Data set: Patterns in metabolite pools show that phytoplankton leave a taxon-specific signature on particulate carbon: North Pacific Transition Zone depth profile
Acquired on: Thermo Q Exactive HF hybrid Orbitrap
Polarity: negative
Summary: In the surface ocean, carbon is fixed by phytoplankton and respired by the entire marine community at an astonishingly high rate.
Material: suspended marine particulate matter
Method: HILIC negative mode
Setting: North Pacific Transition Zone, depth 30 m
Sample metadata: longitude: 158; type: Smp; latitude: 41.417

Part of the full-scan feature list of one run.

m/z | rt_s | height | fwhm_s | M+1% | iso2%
96.969 | 5 | 6.8e6 | 8 | - | -
100.985 | 5 | 5.7e6 | 4 | - | -
80.964 | 5 | 4.1e6 | 23 | - | -
109.040 | 5 | 3.3e6 | 7 | - | -
83.024 | 5 | 2.7e6 | 4 | - | -
98.966 | 5 | 2.7e6 | 8 | - | -
145.051 | 5 | 1.4e6 | 4 | - | -
68.013 | 5 | 1.3e6 | 4 | - | -
122.035 | 5 | 1.1e6 | 4 | - | -
82.029 | 5 | 9.2e5 | 4 | - | -
136.051 | 5 | 8.5e5 | 4 | - | -
86.024 | 5 | 8.4e5 | 4 | - | -
131.035 | 5 | 7.5e5 | 4 | - | -
95.024 | 5 | 7.0e5 | 5 | - | -
116.928 | 7 | 9.0e7 | 5 | - | -
61.987 | 7 | 6.7e7 | 4 | - | -
134.894 | 7 | 2.5e7 | 4 | - | -
117.928 | 7 | 9.9e6 | 4 | 7 | -
136.891 | 7 | 8.6e6 | 4 | - | -
283.265 | 7 | 5.5e6 | 3 | 19 | -
255.233 | 7 | 4.5e6 | 3 | 16 | -
114.933 | 7 | 4.3e6 | 4 | - | -
135.894 | 7 | 2.9e6 | 4 | - | -
99.925 | 7 | 2.7e6 | 6 | - | -
118.926 | 7 | 2.5e6 | 4 | - | -
82.953 | 7 | 2.4e6 | 5 | - | -
112.985 | 7 | 1.8e6 | 4 | - | -
178.903 | 7 | 1.7e6 | 4 | - | -
60.982 | 8 | 9.0e5 | 6 | - | -
94.913 | 8 | 7.2e5 | 7 | - | -
96.911 | 8 | 7.0e5 | 10 | - | -
61.987 | 9 | 8.4e6 | 8 | - | -
106.040 | 9 | 5.3e6 | 4 | - | -
60.008 | 10 | 3.9e6 | 29 | 5 | -
103.039 | 10 | 1.8e6 | 5 | - | -
61.001 | 10 | 1.2e6 | 35 | - | -
114.935 | 11 | 2.8e6 | 33 | - | -
60.870 | 14 | 8.5e5 | 7 | - | -
62.996 | 16 | 7.7e6 | 323 | - | -
60.983 | 16 | 1.1e6 | 9 | - | -
